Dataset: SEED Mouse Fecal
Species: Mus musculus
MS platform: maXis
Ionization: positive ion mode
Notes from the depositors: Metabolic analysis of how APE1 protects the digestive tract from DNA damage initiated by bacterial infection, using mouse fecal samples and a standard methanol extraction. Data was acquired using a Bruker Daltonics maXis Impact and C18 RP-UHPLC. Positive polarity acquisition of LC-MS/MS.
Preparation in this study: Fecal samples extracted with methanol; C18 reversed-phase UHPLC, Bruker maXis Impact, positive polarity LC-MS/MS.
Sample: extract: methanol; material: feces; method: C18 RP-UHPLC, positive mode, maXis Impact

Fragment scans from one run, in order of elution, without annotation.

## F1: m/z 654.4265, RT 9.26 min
m/z (Th): 123.040 137.054 181.081 193.080 195.098 197.075 209.076 221.112 237.107 255.117 295.147 323.144 329.155 654.423
Intensity: 17 7 8 7 8 8 12 7 6 8 7 7 10 100

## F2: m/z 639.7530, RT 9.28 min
m/z (Th): 113.058 123.040 123.079 177.087 181.081 195.094 197.077 209.074 237.107 323.144 325.157 329.152 637.339 639.750
Intensity: 4 15 4 3 5 4 5 6 4 5 6 7 4 100

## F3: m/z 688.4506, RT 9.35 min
m/z (Th): 117.089 123.040 137.056 181.080 195.099 197.077 209.074 211.092 237.105 255.116 329.152 369.183 385.179 688.447
Intensity: 4 9 7 9 6 9 4 5 4 5 12 4 6 100

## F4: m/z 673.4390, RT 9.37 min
m/z (Th): 117.090 123.039 133.083 137.056 179.065 181.082 195.097 197.077 209.076 211.092 255.118 329.155 341.150 673.436
Intensity: 5 9 4 6 4 8 7 6 4 4 5 8 4 100

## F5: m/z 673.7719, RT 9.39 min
m/z (Th): 123.040 137.056 137.093 157.120 181.079 195.096 197.075 209.076 255.115 295.147 329.153 369.181 671.504 673.768
Intensity: 9 6 4 3 5 5 7 6 5 4 8 5 4 100

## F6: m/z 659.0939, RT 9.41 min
m/z (Th): 108.083 117.087 123.039 137.054 175.131 181.079 195.095 197.074 255.116 295.145 313.155 329.151 657.487 659.090
Intensity: 4 5 9 5 4 5 4 4 4 4 4 6 5 100

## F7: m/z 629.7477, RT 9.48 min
m/z (Th): 117.088 123.039 137.054 181.080 195.097 197.074 209.074 237.106 255.114 329.151 389.247 627.480 627.888 628.140
Intensity: 50 100 55 34 39 51 51 57 62 86 37 37 42 69

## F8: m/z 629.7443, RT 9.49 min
m/z (Th): 123.039 123.079 137.055 181.080 195.096 197.075 209.075 223.093 237.106 255.117 329.150 447.290 628.145 629.741
Intensity: 10 4 7 8 5 8 7 5 4 6 6 4 5 100

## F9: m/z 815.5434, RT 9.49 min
m/z (Th): 117.088 123.039 175.129 181.079 197.076 389.243 447.282 505.326 563.365 621.411 679.446 737.493 795.527 815.543
Intensity: 2 1 1 1 1 1 2 2 2 1 1 1 1 100

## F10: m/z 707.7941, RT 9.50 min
m/z (Th): 117.088 123.039 123.078 133.083 137.055 181.080 195.096 197.074 209.076 237.107 255.115 329.152 403.185 707.788
Intensity: 3 5 3 3 4 3 3 5 3 3 4 5 3 100

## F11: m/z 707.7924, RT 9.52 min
m/z (Th): 117.089 123.040 133.083 137.056 181.081 195.096 197.076 237.105 255.116 271.113 329.150 403.186 705.463 707.791
Intensity: 5 5 4 3 2 3 5 3 3 2 4 3 3 100

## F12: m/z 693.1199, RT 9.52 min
m/z (Th): 99.079 117.089 123.040 137.056 181.079 197.075 237.107 251.123 255.117 267.116 329.152 387.195 691.490 693.115
Intensity: 3 3 3 3 3 3 3 2 4 3 5 3 2 100

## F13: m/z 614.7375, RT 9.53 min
m/z (Th): 123.040 137.056 177.085 179.064 181.080 193.081 195.096 197.075 209.075 237.106 311.142 313.155 329.153 614.733
Intensity: 10 4 5 4 7 6 7 7 5 8 4 4 7 100

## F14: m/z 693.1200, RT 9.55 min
m/z (Th): 89.058 117.089 123.040 123.079 133.084 137.056 175.129 181.082 197.075 237.106 255.114 329.153 385.178 693.116
Intensity: 3 3 5 2 2 4 2 4 3 2 3 4 3 100

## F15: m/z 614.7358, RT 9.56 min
m/z (Th): 123.040 137.055 181.081 197.075 209.075 223.091 235.131 237.106 255.117 295.146 309.166 313.156 329.152 614.732
Intensity: 23 13 16 11 13 10 6 8 8 9 6 12 15 100

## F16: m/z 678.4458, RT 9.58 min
m/z (Th): 117.089 123.039 137.054 181.080 195.097 197.076 211.091 255.115 329.152 447.287 675.416 675.674 675.926 678.441
Intensity: 4 4 3 4 2 3 3 2 4 3 3 3 3 100

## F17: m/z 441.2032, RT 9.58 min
m/z (Th): 121.060 123.040 137.056 177.087 181.079 193.081 195.096 197.074 209.074 223.089 237.107 251.120 255.114 295.148
Intensity: 26 100 37 32 38 19 31 22 44 21 38 40 29 19

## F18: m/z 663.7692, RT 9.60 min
m/z (Th): 117.088 123.041 137.056 181.079 193.081 195.096 197.076 209.076 255.115 271.112 329.152 341.152 447.281 663.766
Intensity: 5 6 4 3 4 3 5 3 3 3 3 3 3 100

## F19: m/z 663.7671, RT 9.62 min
m/z (Th): 117.090 123.040 137.055 181.080 193.082 197.075 209.075 223.090 255.115 329.154 341.151 447.283 661.526 663.764
Intensity: 3 6 3 5 2 4 3 2 4 5 2 3 2 100

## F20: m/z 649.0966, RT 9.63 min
m/z (Th): 117.089 123.039 123.077 175.130 181.080 193.080 195.094 197.074 295.147 329.151 345.148 647.463 647.510 649.089
Intensity: 3 6 3 3 3 3 4 5 3 3 3 3 3 100

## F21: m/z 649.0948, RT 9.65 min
m/z (Th): 117.091 123.039 137.055 175.130 181.080 193.080 195.098 197.076 209.076 255.117 329.153 389.244 505.333 649.090
Intensity: 3 4 3 4 3 2 3 3 2 4 4 2 3 100

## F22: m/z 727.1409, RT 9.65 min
m/z (Th): 117.089 123.040 133.083 137.054 175.130 193.080 195.097 197.075 209.074 237.106 253.101 255.119 329.153 727.137
Intensity: 4 4 3 3 3 2 3 4 3 3 2 3 3 100

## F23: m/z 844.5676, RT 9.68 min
m/z (Th): 117.089 123.041 137.054 175.130 186.121 197.073 389.243 447.285 505.326 563.369 621.408 679.451 737.491 844.568
Intensity: 1 1 1 1 1 1 2 2 1 1 2 2 1 100

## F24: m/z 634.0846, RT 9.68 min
m/z (Th): 117.089 123.039 137.054 181.078 209.073 255.117 313.158 329.152 447.286 631.401 631.517 631.647 631.896 634.080
Intensity: 3 5 4 2 3 4 2 7 2 4 3 7 6 100

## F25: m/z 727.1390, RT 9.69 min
m/z (Th): 89.060 115.073 123.040 133.084 137.055 175.130 181.080 195.097 197.074 237.108 251.124 271.110 311.141 727.136
Intensity: 2 2 6 2 4 2 2 2 3 2 2 2 2 100

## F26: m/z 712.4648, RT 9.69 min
m/z (Th): 89.059 117.089 123.040 133.084 137.054 181.080 193.081 195.098 197.076 237.106 255.116 267.116 329.150 712.462
Intensity: 3 2 3 3 3 2 2 3 3 2 2 2 2 100

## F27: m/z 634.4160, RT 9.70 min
m/z (Th): 123.039 181.080 195.096 197.075 209.075 237.104 255.119 313.156 329.150 631.403 631.484 631.650 631.902 634.413
Intensity: 8 3 3 5 3 4 4 4 7 3 3 4 2 100

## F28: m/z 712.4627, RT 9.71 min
m/z (Th): 99.078 123.040 133.083 137.055 175.130 181.081 195.097 197.075 209.075 223.091 237.107 255.114 397.182 712.461
Intensity: 2 4 3 3 2 2 3 3 3 2 3 2 2 100

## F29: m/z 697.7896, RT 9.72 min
m/z (Th): 117.089 123.039 133.083 137.055 179.065 181.080 195.095 197.076 209.075 237.108 255.117 295.149 695.343 697.787
Intensity: 3 4 2 4 4 4 2 3 3 2 2 2 2 100

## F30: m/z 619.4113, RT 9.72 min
m/z (Th): 123.039 289.940 331.950 393.964 413.969 415.963 455.980 457.980 475.985 477.982 539.997 541.001 558.007 619.404
Intensity: 7 8 10 19 12 12 18 7 20 42 100 8 31 90

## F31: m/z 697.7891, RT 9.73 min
m/z (Th): 89.058 117.089 123.039 123.079 133.083 137.054 179.064 181.080 197.075 209.075 237.107 255.118 341.148 697.786
Intensity: 2 3 5 2 2 2 2 3 4 2 3 2 3 100

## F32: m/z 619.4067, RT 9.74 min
m/z (Th): 123.041 331.948 351.954 393.964 413.971 415.967 455.978 457.973 475.986 477.981 539.997 540.997 558.007 619.404
Intensity: 7 10 9 21 12 15 18 6 19 31 100 7 31 97

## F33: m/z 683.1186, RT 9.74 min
m/z (Th): 117.089 123.040 137.056 175.131 181.079 193.082 195.096 197.075 209.076 253.101 255.116 329.151 369.185 683.112
Intensity: 3 7 4 4 4 3 3 4 4 3 3 3 3 100

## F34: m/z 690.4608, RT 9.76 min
m/z (Th): 117.089 123.039 123.077 137.053 181.079 197.075 237.106 255.114 329.151 345.148 385.170 387.189 505.326 687.544
Intensity: 34 71 31 44 38 52 32 49 100 32 29 27 34 38

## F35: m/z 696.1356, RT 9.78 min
m/z (Th): 117.088 123.040 133.083 137.056 181.079 195.096 197.075 209.073 221.111 237.105 255.115 329.147 692.444 692.776
Intensity: 40 89 35 50 49 39 50 51 32 49 33 33 44 100

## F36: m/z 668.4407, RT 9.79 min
m/z (Th): 123.039 137.054 181.080 193.079 195.095 197.073 209.076 221.113 235.126 237.104 253.099 255.117 329.148 668.433
Intensity: 8 4 7 3 4 4 3 3 3 4 3 4 4 100

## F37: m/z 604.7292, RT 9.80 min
m/z (Th): 123.039 123.078 137.055 181.080 193.079 195.098 197.075 209.075 211.092 255.113 329.152 601.468 602.489 604.727
Intensity: 16 5 6 6 5 6 10 6 6 5 5 8 5 100

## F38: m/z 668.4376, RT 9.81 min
m/z (Th): 87.042 117.089 123.039 137.054 175.129 181.079 197.075 209.075 237.104 255.116 329.153 447.288 505.324 668.434
Intensity: 2 2 5 3 3 4 2 3 2 3 2 2 2 100

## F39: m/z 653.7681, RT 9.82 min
m/z (Th): 117.090 123.039 137.054 181.080 193.079 195.095 197.074 209.074 255.115 295.147 329.151 389.243 447.284 653.759
Intensity: 3 12 5 4 4 3 5 4 4 4 7 4 4 100

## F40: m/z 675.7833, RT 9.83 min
m/z (Th): 117.088 123.040 137.055 175.130 181.080 193.079 197.075 209.072 223.091 255.116 329.150 432.261 461.283 673.514
Intensity: 48 77 55 39 68 43 67 37 47 42 100 45 44 57

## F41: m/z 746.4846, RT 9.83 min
m/z (Th): 89.059 99.079 123.039 133.084 137.055 181.080 195.096 197.073 223.088 255.116 329.151 385.175 387.194 746.482
Intensity: 2 2 5 3 2 3 2 2 2 3 2 2 2 100

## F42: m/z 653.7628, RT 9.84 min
m/z (Th): 117.088 123.040 137.054 175.130 181.080 195.095 209.074 221.112 237.107 255.115 329.149 389.240 391.225 653.759
Intensity: 3 5 3 2 2 2 3 2 2 4 4 2 3 100

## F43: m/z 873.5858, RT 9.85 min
m/z (Th): 99.079 117.089 175.129 186.119 389.244 447.285 505.323 563.363 621.406 679.448 737.487 795.534 853.570 873.584
Intensity: 1 1 1 1 1 1 2 2 1 2 1 1 1 100

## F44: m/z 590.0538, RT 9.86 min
m/z (Th): 123.039 137.055 181.081 195.095 197.074 209.076 255.114 329.150 447.284 587.489 587.536 588.494 588.541 590.052
Intensity: 9 8 5 5 6 4 5 7 3 14 19 6 6 100

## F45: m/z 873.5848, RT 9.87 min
m/z (Th): 117.089 123.039 175.131 389.245 447.287 505.326 563.366 621.407 679.448 680.449 737.484 795.528 853.567 873.584
Intensity: 1 1 1 1 1 1 2 2 2 1 1 1 1 100

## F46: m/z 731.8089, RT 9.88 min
m/z (Th): 89.058 115.073 123.040 137.054 175.128 181.081 197.073 209.075 237.106 255.114 329.150 403.189 729.567 731.806
Intensity: 2 3 3 3 2 3 2 3 2 3 2 2 2 100

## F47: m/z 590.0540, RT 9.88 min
m/z (Th): 123.039 137.054 181.079 193.079 197.073 255.115 271.109 329.150 529.444 587.488 587.535 588.493 588.529 590.053
Intensity: 12 7 8 6 7 7 3 9 4 21 20 9 8 100

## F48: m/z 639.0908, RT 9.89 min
m/z (Th): 117.088 123.039 137.054 181.078 193.080 209.074 255.116 329.151 389.246 419.251 447.285 505.322 635.649 639.084
Intensity: 2 5 3 3 3 3 2 3 2 3 2 2 3 100

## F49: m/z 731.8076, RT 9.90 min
m/z (Th): 115.071 117.089 123.039 137.055 177.108 195.095 197.075 209.074 255.115 329.149 505.321 729.554 729.590 731.806
Intensity: 2 2 5 2 2 2 2 2 3 3 2 2 2 100

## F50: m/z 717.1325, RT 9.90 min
m/z (Th): 117.088 123.039 133.083 137.054 175.129 181.078 195.096 197.074 209.073 211.089 255.115 715.455 715.557 717.131
Intensity: 2 4 2 2 2 2 2 2 3 2 2 2 2 100

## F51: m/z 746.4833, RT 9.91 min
m/z (Th): 123.039 133.084 137.054 181.080 195.095 197.073 209.075 237.106 253.099 255.115 369.181 385.175 387.189 746.482
Intensity: 6 3 4 3 4 5 3 4 4 3 3 3 3 100

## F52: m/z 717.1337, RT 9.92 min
m/z (Th): 117.089 123.039 133.084 137.054 181.080 193.080 195.095 197.074 329.153 669.394 670.397 702.384 715.566 717.131
Intensity: 3 3 2 2 2 2 2 2 2 3 3 2 2 100

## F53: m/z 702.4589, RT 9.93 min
m/z (Th): 117.087 123.039 137.054 181.078 193.080 197.075 209.074 235.124 253.097 255.116 329.149 698.975 699.477 702.456
Intensity: 3 3 3 2 3 4 3 2 3 3 2 3 3 100

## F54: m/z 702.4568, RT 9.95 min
m/z (Th): 117.089 123.038 137.054 179.100 197.074 209.075 223.092 237.104 255.114 329.150 387.194 698.976 699.474 702.456
Intensity: 2 4 2 2 3 2 2 2 3 3 2 3 2 100

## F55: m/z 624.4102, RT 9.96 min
m/z (Th): 393.962 455.979 475.984 477.980 539.995 558.005 622.015 624.407
Intensity: 3 2 2 5 12 4 100 12

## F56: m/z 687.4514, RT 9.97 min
m/z (Th): 117.088 123.039 137.054 175.129 181.080 195.095 197.075 209.072 237.105 255.115 329.151 685.428 685.550 687.446
Intensity: 3 5 4 3 3 4 3 2 3 3 5 6 5 100

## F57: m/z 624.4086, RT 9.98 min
m/z (Th): 393.963 455.980 475.984 477.979 539.993 558.004 622.015 624.407
Intensity: 3 2 2 4 11 4 100 12

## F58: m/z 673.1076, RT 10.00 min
m/z (Th): 99.078 117.088 123.039 137.054 193.080 209.073 237.104 255.114 313.155 329.150 369.178 671.424 671.553 673.104
Intensity: 3 3 5 3 2 3 3 4 2 4 3 5 4 100

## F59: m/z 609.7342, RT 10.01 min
m/z (Th): 117.088 123.038 137.054 181.079 195.094 197.074 209.074 211.090 237.103 255.116 389.240 447.282 563.363 609.732
Intensity: 3 5 2 2 3 4 2 3 3 3 2 3 3 100

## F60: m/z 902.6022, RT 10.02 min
m/z (Th): 117.089 157.100 157.118 175.129 233.170 389.243 447.283 505.320 563.364 621.404 679.447 737.489 795.523 902.603
Intensity: 2 1 1 2 1 2 2 2 2 2 2 2 1 100

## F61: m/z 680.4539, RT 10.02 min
m/z (Th): 117.089 123.039 137.053 181.080 197.073 209.073 255.114 409.253 410.248 447.279 493.236 549.305 605.363 661.423
Intensity: 59 100 61 45 66 43 58 47 46 41 55 62 65 50

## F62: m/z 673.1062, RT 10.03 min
m/z (Th): 117.088 123.039 137.054 175.129 181.079 211.091 237.105 251.119 329.150 389.241 447.285 671.418 671.540 673.103
Intensity: 2 4 2 2 2 2 2 2 3 2 2 3 3 100

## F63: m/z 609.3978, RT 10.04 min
m/z (Th): 123.039 137.055 181.079 197.074 237.105 251.120 255.117 323.139 325.157 389.241 447.283 505.322 607.280 609.396
Intensity: 5 2 2 3 2 1 2 2 2 3 3 2 2 100

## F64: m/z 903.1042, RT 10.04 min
m/z (Th): 117.089 175.128 186.119 233.169 389.241 447.284 505.323 563.363 621.403 679.446 737.483 795.528 901.592 903.103
Intensity: 1 1 1 1 1 1 2 2 2 2 2 2 3 100

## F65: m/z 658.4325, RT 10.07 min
m/z (Th): 123.038 137.054 175.128 179.101 181.078 193.078 197.073 209.074 255.113 313.156 329.148 341.150 655.548 658.429
Intensity: 5 4 2 2 3 2 2 3 3 2 5 3 3 100

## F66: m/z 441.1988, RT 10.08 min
m/z (Th): 123.039 137.053 165.048 177.084 179.064 181.078 193.079 195.096 197.073 209.075 223.089 237.104 251.120 255.111
Intensity: 100 33 24 24 28 51 36 27 28 40 22 59 37 43

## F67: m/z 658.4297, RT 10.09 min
m/z (Th): 117.088 123.039 137.056 181.081 195.093 211.090 237.102 255.114 313.156 329.147 341.148 389.236 655.553 658.428
Intensity: 2 4 2 2 2 2 2 2 2 4 2 2 3 100

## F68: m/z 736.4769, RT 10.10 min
m/z (Th): 117.089 123.039 133.082 157.118 175.127 197.076 209.074 211.089 237.104 255.112 329.150 447.284 621.404 736.474
Intensity: 1 2 1 1 1 2 1 2 2 1 1 1 1 100

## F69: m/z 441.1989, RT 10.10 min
m/z (Th): 123.039 137.053 181.079 183.058 195.095 197.075 209.074 221.108 235.124 237.104 255.114 267.112 311.139 439.219
Intensity: 100 39 38 34 30 28 50 23 25 52 44 28 27 25

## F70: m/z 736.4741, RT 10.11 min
m/z (Th): 99.078 115.073 117.087 123.038 133.082 175.127 179.064 181.079 197.073 209.074 237.102 329.146 447.278 736.473
Intensity: 2 2 2 3 2 1 1 2 2 1 2 1 1 100

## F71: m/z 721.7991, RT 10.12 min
m/z (Th): 115.072 123.038 137.054 181.079 195.094 197.072 255.115 271.107 329.148 403.185 719.196 719.449 719.697 721.798
Intensity: 2 3 2 2 2 2 2 1 2 2 3 4 1 100

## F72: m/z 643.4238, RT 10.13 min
m/z (Th): 123.038 123.078 137.053 181.076 193.078 197.072 209.073 237.104 255.113 323.137 329.148 447.282 641.297 643.416
Intensity: 7 3 5 3 4 3 3 3 4 3 6 3 3 100

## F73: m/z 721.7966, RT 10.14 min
m/z (Th): 99.077 123.038 137.051 175.128 179.062 181.079 211.086 255.115 329.144 403.182 432.255 505.319 719.459 721.796
Intensity: 1 2 1 1 1 2 2 1 2 1 2 2 1 100

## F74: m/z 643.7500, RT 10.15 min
m/z (Th): 123.037 137.054 181.078 193.077 195.092 197.073 209.071 255.111 311.136 329.145 341.144 447.285 505.321 643.749
Intensity: 4 3 4 2 3 4 3 2 2 4 2 2 2 100

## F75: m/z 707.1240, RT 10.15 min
m/z (Th): 117.088 123.038 137.052 175.127 181.079 197.071 209.073 211.088 255.111 329.147 385.169 403.182 505.322 707.121
Intensity: 2 3 2 2 3 3 1 2 2 2 2 2 2 100

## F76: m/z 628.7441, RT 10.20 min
m/z (Th): 117.088 123.039 137.054 181.080 197.072 209.073 255.113 329.148 389.243 409.258 447.284 505.321 621.404 628.743
Intensity: 2 3 2 2 2 2 3 4 2 2 3 2 2 100

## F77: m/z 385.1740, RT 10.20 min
m/z (Th): 121.059 123.038 137.054 179.064 179.098 181.078 183.057 193.078 195.096 197.074 209.074 223.088 237.102 255.113
Intensity: 23 62 26 21 19 39 54 24 19 33 18 25 31 100

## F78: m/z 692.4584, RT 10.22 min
m/z (Th): 123.040 137.055 175.130 181.083 195.097 197.076 209.075 255.117 329.154 387.192 446.281 447.285 475.300 692.457
Intensity: 1 1 1 1 1 2 1 2 2 1 1 1 1 100

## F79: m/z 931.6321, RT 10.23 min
m/z (Th): 117.088 157.119 175.133 186.122 389.246 447.291 505.328 563.367 621.409 679.450 737.493 877.907 911.613 931.632
Intensity: 1 1 1 1 1 2 1 2 2 2 2 1 1 100

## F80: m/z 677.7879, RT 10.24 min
m/z (Th): 87.043 115.073 123.039 137.056 175.130 197.078 211.091 255.117 329.153 674.932 675.179 675.436 675.679 677.782
Intensity: 2 2 3 2 3 3 2 2 4 4 8 6 4 100

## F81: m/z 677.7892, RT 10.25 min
m/z (Th): 117.092 123.041 137.055 175.132 197.075 255.118 329.156 447.287 453.289 621.416 674.937 675.189 675.436 677.786
Intensity: 2 4 2 2 2 3 3 3 2 2 2 3 3 100

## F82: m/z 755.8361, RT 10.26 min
m/z (Th): 123.040 133.083 177.112 181.082 195.098 197.077 209.075 211.094 223.093 237.107 251.124 255.119 385.183 755.834
Intensity: 3 1 1 1 2 3 1 1 1 1 2 2 1 100

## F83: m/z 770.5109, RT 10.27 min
m/z (Th): 87.043 123.040 137.055 181.084 193.083 195.100 197.078 209.076 223.093 255.122 387.195 447.285 505.322 770.511
Intensity: 1 3 2 1 2 2 2 2 1 2 2 1 2 100

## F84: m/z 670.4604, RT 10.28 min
m/z (Th): 117.089 123.040 137.056 181.082 193.084 197.076 209.077 237.107 329.152 395.245 409.261 424.267 453.288 482.312
Intensity: 39 100 34 65 32 57 49 48 55 42 34 36 38 40

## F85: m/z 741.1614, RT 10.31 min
m/z (Th): 123.041 137.056 181.083 195.098 197.076 209.078 211.094 237.107 255.117 267.120 329.153 409.257 739.487 741.160
Intensity: 2 1 2 2 2 1 1 1 1 1 1 1 1 100

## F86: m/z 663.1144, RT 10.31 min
m/z (Th): 117.089 123.041 137.056 181.083 195.097 197.078 209.075 255.120 329.155 343.169 447.288 505.325 661.451 663.111
Intensity: 3 3 3 3 2 2 2 3 2 2 2 2 2 100

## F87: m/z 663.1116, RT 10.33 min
m/z (Th): 123.040 137.056 181.081 195.097 197.077 209.075 211.096 255.120 271.114 313.159 329.155 341.157 447.291 663.112
Intensity: 4 2 3 2 3 2 1 2 2 2 3 1 1 100

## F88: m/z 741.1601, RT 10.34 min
m/z (Th): 117.090 123.041 133.084 137.057 193.084 197.078 209.078 211.091 237.107 255.120 389.246 548.353 739.378 741.160
Intensity: 1 3 1 2 1 2 1 1 1 1 1 1 1 100

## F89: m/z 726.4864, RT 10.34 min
m/z (Th): 117.090 123.041 137.056 181.083 193.083 195.098 209.078 237.108 267.118 329.154 685.429 722.964 723.220 726.485
Intensity: 2 3 3 2 2 2 2 2 2 1 2 2 2 100

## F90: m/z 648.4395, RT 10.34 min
m/z (Th): 117.091 123.041 137.056 181.081 183.061 197.076 255.118 329.154 341.155 389.249 447.289 563.372 645.536 648.436
Intensity: 3 4 3 3 2 3 4 5 3 3 3 2 2 100

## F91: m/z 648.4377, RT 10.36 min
m/z (Th): 123.040 137.056 181.082 197.077 255.118 329.155 341.156 389.251 409.263 438.284 447.286 467.307 505.333 648.436
Intensity: 3 2 2 2 2 3 2 2 2 2 3 2 3 100
